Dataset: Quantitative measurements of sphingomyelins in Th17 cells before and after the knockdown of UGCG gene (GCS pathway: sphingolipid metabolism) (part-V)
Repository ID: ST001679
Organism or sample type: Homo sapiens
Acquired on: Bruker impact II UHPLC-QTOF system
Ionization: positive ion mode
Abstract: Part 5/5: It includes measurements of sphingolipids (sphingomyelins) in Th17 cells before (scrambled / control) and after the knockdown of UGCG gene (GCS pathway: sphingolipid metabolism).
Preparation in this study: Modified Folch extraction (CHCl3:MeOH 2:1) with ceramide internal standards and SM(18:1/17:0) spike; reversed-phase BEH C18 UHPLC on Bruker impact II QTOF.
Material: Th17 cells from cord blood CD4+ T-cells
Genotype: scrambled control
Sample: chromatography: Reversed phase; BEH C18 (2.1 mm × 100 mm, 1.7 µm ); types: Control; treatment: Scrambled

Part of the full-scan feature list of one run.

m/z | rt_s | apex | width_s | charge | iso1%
839.467 | 383 | 3.7e3 | 5 | 1 | 54
761.371 | 383 | 3.2e3 | 5 | - | -
718.737 | 383 | 2.4e3 | 3 | - | -
567.302 | 383 | 2.1e3 | 3 | - | -
392.285 | 383 | 1.9e3 | 127 | - | -
861.453 | 383 | 1.7e3 | 8 | - | -
634.448 | 383 | 1.6e3 | 48 | - | -
799.400 | 383 | 1.5e3 | 4 | - | -
813.450 | 383 | 1.5e3 | 5 | - | -
650.435 | 383 | 1.4e3 | 38 | - | -
611.535 | 383 | 1.4e3 | 4 | - | -
1436.049 | 383 | 1.3e3 | 3 | 1 | 83
801.401 | 383 | 1.3e3 | 3 | - | -
662.588 | 383 | 1.3e3 | 4 | - | -
733.499 | 383 | 1.2e3 | 7 | - | -
849.435 | 383 | 1.1e3 | 3 | - | -
787.324 | 383 | 1.0e3 | 3 | - | -
861.540 | 383 | 3.1e3 | 5 | 1 | 55
831.630 | 383 | 2.7e3 | 7 | 1 | 56
730.474 | 383 | 2.5e3 | 4 | 1 | 61
825.453 | 383 | 1.9e3 | 5 | 1 | 60
970.564 | 383 | 1.8e3 | 5 | 1 | 58
902.581 | 383 | 1.6e3 | 7 | - | -
898.470 | 383 | 1.5e3 | 6 | - | -
841.244 | 383 | 1.1e3 | 3 | - | -
765.499 | 383 | 9.9e2 | 6 | - | -
851.569 | 384 | 9.3e3 | 5 | - | -
778.471 | 384 | 4.0e3 | 5 | 1 | 52
802.437 | 384 | 3.7e3 | 6 | 1 | 44
891.589 | 384 | 2.9e3 | 6 | 1 | 60
736.484 | 384 | 2.4e3 | 4 | - | -
847.603 | 384 | 1.7e3 | 6 | 1 | 51
853.568 | 384 | 1.6e3 | 8 | 1 | 64
848.434 | 384 | 1.2e3 | 6 | - | -
794.444 | 384 | 1.2e3 | 3 | - | -
929.543 | 384 | 1.1e3 | 4 | - | -
868.392 | 384 | 1.1e3 | 6 | - | -
752.457 | 384 | 1.0e3 | 3 | - | -
754.440 | 384 | 9.6e2 | 2 | - | -
786.535 | 384 | 1.1e4 | 5 | 1 | 47
913.571 | 384 | 5.1e3 | 7 | 1 | 53
822.630 | 384 | 2.8e3 | 5 | 1 | 56
729.094 | 384 | 2.4e3 | 5 | 1 | 61
686.553 | 384 | 2.4e3 | 5 | - | -
879.738 | 384 | 2.0e3 | 4 | 1 | 80
906.534 | 384 | 1.7e3 | 6 | - | -
835.663 | 384 | 1.5e3 | 4 | - | -
821.596 | 384 | 1.3e3 | 7 | - | -
863.450 | 384 | 1.1e3 | 3 | - | -
943.674 | 384 | 1.1e3 | 3 | 2 | 88
579.434 | 385 | 1.1e4 | 4 | - | -
595.408 | 385 | 7.2e3 | 4 | 1 | 42
818.411 | 385 | 3.3e3 | 6 | 1 | 46
608.605 | 385 | 3.2e3 | 5 | 1 | 44
953.713 | 385 | 1.9e3 | 4 | 1 | 59
634.570 | 385 | 1.4e3 | 5 | - | -
581.440 | 385 | 1.4e3 | 2 | - | -
651.141 | 385 | 1.3e3 | 3 | - | -
922.509 | 385 | 1.2e3 | 3 | - | -
360.359 | 385 | 1.0e3 | 9 | - | -
657.577 | 385 | 4.4e3 | 6 | 1 | 52
685.431 | 385 | 3.7e3 | 29 | - | -
828.453 | 385 | 3.7e3 | 9 | 1 | 46
769.399 | 385 | 2.2e3 | 23 | - | -
937.739 | 385 | 1.6e3 | 4 | 1 | 62
837.536 | 385 | 1.5e3 | 8 | - | -
823.596 | 385 | 1.5e3 | 5 | - | -
371.238 | 385 | 1.4e3 | 20 | - | -
789.461 | 385 | 1.3e3 | 4 | - | -
790.459 | 385 | 1.3e3 | 5 | - | -
470.417 | 385 | 1.2e3 | 8 | - | -
687.434 | 385 | 1.1e3 | 5 | - | -
935.551 | 385 | 1.1e3 | 4 | - | -
635.457 | 385 | 1.0e3 | 6 | - | -
704.516 | 385 | 9.7e2 | 9 | - | -
766.397 | 386 | 8.0e3 | 22 | 1 | 48
748.521 | 386 | 6.5e3 | 4 | 1 | 46
714.530 | 386 | 3.3e3 | 7 | - | -
864.641 | 386 | 3.2e3 | 10 | 1 | 59
668.259 | 386 | 2.7e3 | 4 | 1 | 59
728.597 | 386 | 2.2e3 | 4 | 1 | 50
890.657 | 386 | 1.4e3 | 6 | 1 | 77
788.462 | 386 | 1.4e3 | 4 | - | -
771.507 | 386 | 1.0e3 | 2 | - | -
924.484 | 386 | 9.8e2 | 7 | - | -
349.275 | 386 | 9.7e2 | 11 | - | -
812.544 | 386 | 9.8e3 | 11 | 1 | 46
681.481 | 386 | 8.3e3 | 4 | 1 | 42
815.557 | 386 | 5.4e3 | 27 | 1 | 44
844.426 | 386 | 5.1e3 | 4 | 1 | 49
660.551 | 386 | 3.7e3 | 4 | 1 | 49
710.589 | 386 | 2.1e3 | 5 | 1 | 64
682.610 | 386 | 1.4e3 | 10 | - | -
804.595 | 386 | 1.2e3 | 13 | - | -
705.446 | 386 | 1.0e3 | 3 | - | -
932.551 | 386 | 1.0e3 | 4 | - | -
921.662 | 386 | 9.7e2 | 4 | 2 | 90
665.506 | 387 | 3.3e3 | 5 | - | -
567.410 | 387 | 3.0e3 | 6 | 1 | 38
639.491 | 387 | 2.3e3 | 5 | 1 | 47
634.537 | 387 | 2.1e3 | 5 | 1 | 64
577.331 | 387 | 1.9e3 | 20 | - | -
807.508 | 387 | 1.8e3 | 5 | - | -
551.438 | 387 | 1.4e3 | 4 | - | -
326.206 | 387 | 1.3e3 | 34 | - | -
858.534 | 387 | 1.1e3 | 3 | - | -
502.370 | 387 | 1.1e3 | 6 | - | -
581.554 | 387 | 1.0e3 | 4 | - | -
821.522 | 387 | 1.0e3 | 3 | - | -
655.465 | 387 | 5.0e3 | 4 | 1 | 45
876.581 | 387 | 3.1e3 | 5 | 1 | 50
553.366 | 387 | 1.8e3 | 30 | - | -
826.627 | 387 | 1.5e3 | 6 | - | -
428.237 | 387 | 1.2e3 | 5 | - | -
878.447 | 387 | 1.1e3 | 2 | - | -
412.263 | 387 | 1.1e3 | 5 | - | -
579.330 | 387 | 1.1e3 | 7 | - | -
229.891 | 387 | 1.0e3 | 14 | - | -
902.545 | 387 | 1.0e3 | 3 | - | -
860.607 | 388 | 2.2e3 | 12 | 1 | 57
560.517 | 388 | 1.9e3 | 4 | - | -
900.547 | 388 | 1.6e3 | 4 | - | -
848.479 | 388 | 1.2e3 | 3 | - | -
511.144 | 388 | 1.0e3 | 3 | - | -
701.405 | 388 | 8.5e3 | 57 | 1 | 46
537.531 | 388 | 8.2e3 | 4 | 1 | 42
780.491 | 388 | 5.2e3 | 4 | 1 | 48
559.513 | 388 | 3.1e3 | 4 | - | -
578.487 | 388 | 2.6e3 | 4 | 1 | 55
736.539 | 388 | 2.5e3 | 44 | - | -
657.420 | 388 | 1.3e3 | 4 | - | -
380.334 | 388 | 1.0e3 | 7 | - | -
540.531 | 389 | 4.1e3 | 4 | 1 | 32
836.533 | 389 | 3.3e3 | 15 | 1 | 52
562.513 | 389 | 3.0e3 | 4 | - | -
575.488 | 389 | 2.5e3 | 3 | 1 | 46
537.390 | 389 | 1.6e3 | 24 | - | -
785.647 | 389 | 1.1e3 | 5 | - | -
508.372 | 389 | 1.0e3 | 5 | - | -
384.102 | 389 | 9.6e2 | 4 | - | -
549.423 | 389 | 5.0e3 | 5 | 1 | 47
870.442 | 389 | 3.2e3 | 4 | 1 | 57
852.432 | 389 | 2.7e3 | 4 | 1 | 59
854.467 | 389 | 2.1e3 | 5 | 1 | 58
878.395 | 389 | 2.0e3 | 4 | 1 | 42
836.457 | 389 | 1.8e3 | 3 | - | -
876.396 | 389 | 1.6e3 | 4 | - | -
689.563 | 389 | 1.4e3 | 4 | - | -
744.165 | 389 | 1.2e3 | 4 | - | -
244.876 | 389 | 1.1e3 | 7 | - | -
656.426 | 389 | 9.6e2 | 3 | - | -
774.535 | 390 | 1.1e4 | 4 | 1 | 49
811.663 | 390 | 5.0e3 | 5 | 1 | 54
814.475 | 390 | 3.0e3 | 4 | 1 | 45
796.518 | 390 | 2.5e3 | 5 | 1 | 76
790.511 | 390 | 2.1e3 | 3 | 1 | 55
830.501 | 390 | 1.5e3 | 5 | - | -
773.493 | 390 | 1.4e3 | 25 | - | -
659.403 | 390 | 1.1e3 | 2 | - | -
709.501 | 390 | 1.1e3 | 11 | - | -
832.488 | 390 | 4.2e3 | 5 | 1 | 48
794.597 | 390 | 3.7e3 | 7 | - | -
908.417 | 390 | 2.0e3 | 5 | 1 | 45
920.530 | 390 | 1.6e3 | 5 | - | -
899.650 | 390 | 1.1e3 | 4 | 2 | 99
896.406 | 390 | 9.5e2 | 3 | - | -
876.511 | 391 | 3.9e3 | 5 | 1 | 47
904.555 | 391 | 3.0e3 | 5 | - | -
892.486 | 391 | 2.1e3 | 5 | 1 | 54
618.562 | 391 | 2.1e3 | 5 | - | -
906.419 | 391 | 1.6e3 | 4 | - | -
916.449 | 391 | 1.4e3 | 4 | - | -
644.577 | 391 | 1.2e3 | 4 | - | -
836.569 | 391 | 4.1e3 | 6 | 1 | 51
834.593 | 391 | 1.5e3 | 4 | - | -
918.448 | 391 | 1.4e3 | 4 | - | -
884.452 | 391 | 9.7e2 | 4 | - | -
307.031 | 392 | 2.0e3 | 19 | - | -
852.544 | 392 | 1.4e3 | 5 | - | -
874.533 | 392 | 1.2e3 | 4 | - | -
714.584 | 392 | 1.0e3 | 3 | - | -
810.554 | 392 | 9.6e3 | 4 | 1 | 48
840.566 | 392 | 6.9e3 | 13 | 1 | 46
611.539 | 392 | 4.2e3 | 9 | 1 | 30
894.514 | 392 | 3.9e3 | 5 | 1 | 47
721.502 | 392 | 3.8e3 | 24 | - | -
866.470 | 392 | 3.7e3 | 5 | 1 | 47
575.499 | 392 | 2.0e3 | 8 | - | -
795.601 | 392 | 2.0e3 | 8 | - | -
882.403 | 392 | 1.9e3 | 4 | - | -
840.467 | 392 | 1.8e3 | 4 | - | -
691.488 | 392 | 1.6e3 | 12 | - | -
880.402 | 392 | 1.5e3 | 7 | - | -
842.464 | 392 | 1.4e3 | 4 | - | -
721.455 | 392 | 1.3e3 | 3 | - | -
671.458 | 392 | 1.3e3 | 11 | - | -
757.549 | 392 | 1.2e3 | 6 | - | -
877.637 | 392 | 1.0e3 | 6 | 2 | 98
823.533 | 393 | 7.9e3 | 5 | 1 | 52
850.494 | 393 | 7.1e3 | 5 | 1 | 44
